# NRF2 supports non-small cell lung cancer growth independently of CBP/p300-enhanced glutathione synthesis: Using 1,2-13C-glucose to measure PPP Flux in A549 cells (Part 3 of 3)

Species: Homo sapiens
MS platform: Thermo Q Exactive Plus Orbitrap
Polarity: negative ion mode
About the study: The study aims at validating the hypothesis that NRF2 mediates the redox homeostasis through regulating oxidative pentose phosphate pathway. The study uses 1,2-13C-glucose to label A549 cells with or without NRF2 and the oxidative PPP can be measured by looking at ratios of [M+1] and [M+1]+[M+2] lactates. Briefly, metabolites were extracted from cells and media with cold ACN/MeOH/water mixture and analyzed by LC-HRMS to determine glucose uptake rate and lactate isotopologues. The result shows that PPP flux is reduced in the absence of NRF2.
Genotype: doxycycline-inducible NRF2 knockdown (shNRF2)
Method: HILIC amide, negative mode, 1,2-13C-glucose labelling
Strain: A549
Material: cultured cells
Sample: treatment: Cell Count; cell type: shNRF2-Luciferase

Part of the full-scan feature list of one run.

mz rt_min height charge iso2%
129.018 1.14 2.0e6 - -
353.049 1.14 1.8e6 1 4
71.013 1.14 1.1e6 - -
182.045 1.14 1.0e6 1 -
69.008 1.14 8.7e5 - -
248.894 1.14 8.6e5 - -
162.913 1.14 7.4e5 - -
157.941 1.14 7.0e5 - -
243.899 1.14 6.1e5 - -
319.126 1.14 5.7e5 - -
85.028 1.14 5.3e5 - -
159.918 1.14 3.6e5 - -
233.114 1.14 3.7e5 - -
239.032 1.14 3.4e5 - -
276.120 1.14 3.4e5 - -
123.901 1.15 2.0e6 - -
213.124 1.15 1.8e6 1 4
196.062 1.15 1.1e6 - -
406.256 1.15 1.1e6 1 -
305.135 1.15 3.8e5 - -
560.876 1.15 1.4e6 1 44
589.382 1.15 9.8e5 - -
125.899 1.15 6.6e5 - -
387.250 1.15 7.2e5 1 -
62.984 1.15 5.2e5 - -
63.991 1.16 9.0e5 - -
557.356 1.16 4.6e5 1 -
152.918 1.16 4.3e5 - -
141.016 1.17 3.0e6 - -
123.901 1.17 2.4e6 - -
150.920 1.17 8.3e5 - -
408.235 1.17 6.1e5 1 -
437.803 1.17 5.5e5 - -
572.392 1.17 4.8e5 1 -
426.839 1.17 4.1e5 - -
63.931 1.17 4.0e5 - -
722.514 1.17 3.7e5 1 24
123.046 1.17 1.8e6 1 -
435.805 1.17 5.3e5 - -
121.040 1.17 4.1e5 - -
209.094 1.17 3.6e5 - -
256.119 1.18 1.7e6 1 -
348.870 1.18 6.5e5 - -
818.593 1.18 5.2e5 1 46
349.251 1.18 3.6e5 - -
83.024 1.18 6.9e5 - -
217.988 1.18 5.9e5 - -
427.245 1.18 3.8e5 - -
447.246 1.18 2.7e6 1 -
447.282 1.18 1.7e6 1 -
577.383 1.18 9.1e5 1 -
130.058 1.19 5.0e6 1 -
376.209 1.19 6.6e5 1 -
561.351 1.19 1.4e6 1 -
200.049 1.19 6.6e5 - -
418.220 1.20 9.3e5 1 -
95.951 1.20 7.3e5 - -
112.954 1.20 4.8e5 - -
263.046 1.20 4.8e5 - -
332.147 1.20 4.8e5 - -
462.246 1.21 5.0e5 - -
185.118 1.21 4.6e5 - -
148.906 1.21 4.1e5 - -
285.126 1.21 2.0e6 1 -
171.102 1.21 8.3e5 1 -
348.122 1.21 7.6e5 - -
267.091 1.21 5.3e5 - -
434.251 1.21 4.7e5 - -
258.002 1.21 4.6e5 - -
237.062 1.21 4.4e5 - -
154.993 1.21 3.6e5 - -
433.267 1.22 1.7e6 1 -
134.894 1.22 8.8e5 - -
265.075 1.22 5.2e5 - -
463.277 1.22 5.5e5 - -
133.991 1.22 5.0e5 - -
183.023 1.22 3.4e5 - -
171.957 1.23 8.7e5 - -
94.994 1.23 6.5e5 - -
575.222 1.23 5.9e5 1 26
173.955 1.23 3.6e5 - -
123.901 1.23 3.1e6 - -
392.241 1.23 2.7e6 1 -
173.118 1.23 1.9e6 1 -
83.024 1.23 1.7e6 - -
289.102 1.23 1.7e6 1 -
389.266 1.23 1.2e6 1 -
396.087 1.23 1.0e6 1 -
170.118 1.23 7.1e5 - -
604.394 1.23 4.0e5 - -
512.227 1.23 3.8e5 - -
215.014 1.23 3.4e5 - -
563.367 1.23 3.4e5 1 -
619.393 1.23 3.4e6 1 6
556.397 1.23 3.3e6 1 8
259.166 1.23 2.7e6 1 -
242.176 1.23 2.5e6 1 -
214.832 1.23 1.6e6 - -
528.274 1.23 1.6e6 1 19
761.582 1.23 1.3e6 1 19
346.872 1.23 9.3e5 - -
399.287 1.23 9.2e5 1 -
462.283 1.23 7.8e5 - -
185.045 1.23 7.5e5 - -
208.018 1.23 6.4e5 - -
216.830 1.23 6.3e5 - -
727.524 1.23 6.1e5 - -
430.292 1.23 5.0e5 1 -
199.145 1.23 4.9e5 - -
223.798 1.23 4.0e5 - -
164.028 1.23 4.0e5 - -
295.042 1.23 3.8e5 - -
212.834 1.24 1.4e6 - -
385.271 1.24 9.5e5 1 -
121.040 1.24 5.1e5 - -
245.151 1.24 3.8e5 - -
506.289 1.24 3.7e5 1 -
113.034 1.24 3.4e5 - -
123.901 1.25 3.6e6 - -
419.252 1.25 1.4e6 1 -
125.899 1.25 1.2e6 - -
307.112 1.25 1.1e6 1 -
186.113 1.25 9.6e5 1 -
448.267 1.25 9.1e5 - -
582.378 1.25 9.1e5 1 -
321.142 1.25 5.8e5 1 -
127.896 1.25 5.6e5 - -
370.108 1.25 5.6e5 1 -
385.235 1.25 4.3e5 - -
157.086 1.25 4.2e5 - -
422.251 1.25 4.0e5 - -
137.035 1.25 3.6e5 - -
580.363 1.25 3.5e5 1 -
485.283 1.25 3.7e5 1 -
449.261 1.26 5.3e5 1 -
187.061 1.26 3.7e6 1 -
605.377 1.26 3.0e6 1 8
146.965 1.26 3.7e6 - -
214.108 1.26 1.9e6 1 -
554.347 1.26 1.1e6 1 14
125.060 1.26 9.1e5 - -
542.381 1.27 3.3e6 1 6
148.906 1.27 3.8e5 - -
65.013 1.27 2.1e6 - -
95.024 1.28 4.4e5 - -
115.039 1.28 1.7e6 - -
136.990 1.28 5.2e5 - -
89.940 1.28 4.8e5 - -
148.906 1.28 4.5e5 - -
65.013 1.29 1.6e6 - -
122.975 1.29 1.1e6 - -
236.879 1.29 5.2e5 - -
146.907 1.30 9.8e5 - -
132.867 1.30 4.3e5 - -
61.017 1.31 5.3e6 - -
339.229 1.31 8.9e5 1 -
407.232 1.31 5.8e5 1 30
90.018 1.31 4.8e5 - -
173.045 1.31 1.5e6 1 -
122.975 1.31 1.2e6 - -
181.014 1.31 5.4e5 - -
185.012 1.31 5.0e5 - -
131.034 1.31 5.0e5 - -
172.957 1.31 4.8e5 - -
123.901 1.32 2.7e6 - -
238.877 1.32 4.1e5 - -
116.927 1.32 2.2e6 - -
148.906 1.32 5.0e5 - -
78.918 1.33 9.6e5 - -
80.915 1.33 8.3e5 - -
80.916 1.34 5.2e6 - -
140.985 1.35 9.6e5 - -
165.894 1.37 9.0e5 - -
179.055 1.37 4.1e5 - -
116.927 1.38 1.5e6 - -
163.896 1.38 9.7e5 - -
167.851 1.39 3.5e6 1 -
258.782 1.39 1.4e6 - -
454.183 1.39 1.2e6 1 -
452.185 1.39 1.1e6 - -
182.824 1.39 1.1e6 - -
260.780 1.39 8.9e5 - -
256.784 1.39 8.1e5 - -
184.822 1.39 5.6e5 - -
169.849 1.39 4.9e6 1 32
311.698 1.39 5.6e5 - -
392.820 1.41 1.7e6 1 34
222.764 1.41 7.8e5 - -
178.843 1.41 2.6e6 - -
112.998 1.41 1.5e6 - -
390.821 1.41 1.3e6 - -
301.683 1.41 4.9e5 - -
305.679 1.41 3.6e5 - -
220.767 1.41 3.5e5 - -
134.894 1.41 6.0e5 - -
180.841 1.43 2.6e6 - -
178.843 1.43 2.5e6 - -
303.681 1.43 6.5e5 - -
453.179 1.43 5.3e6 - -
224.763 1.43 5.9e5 - -
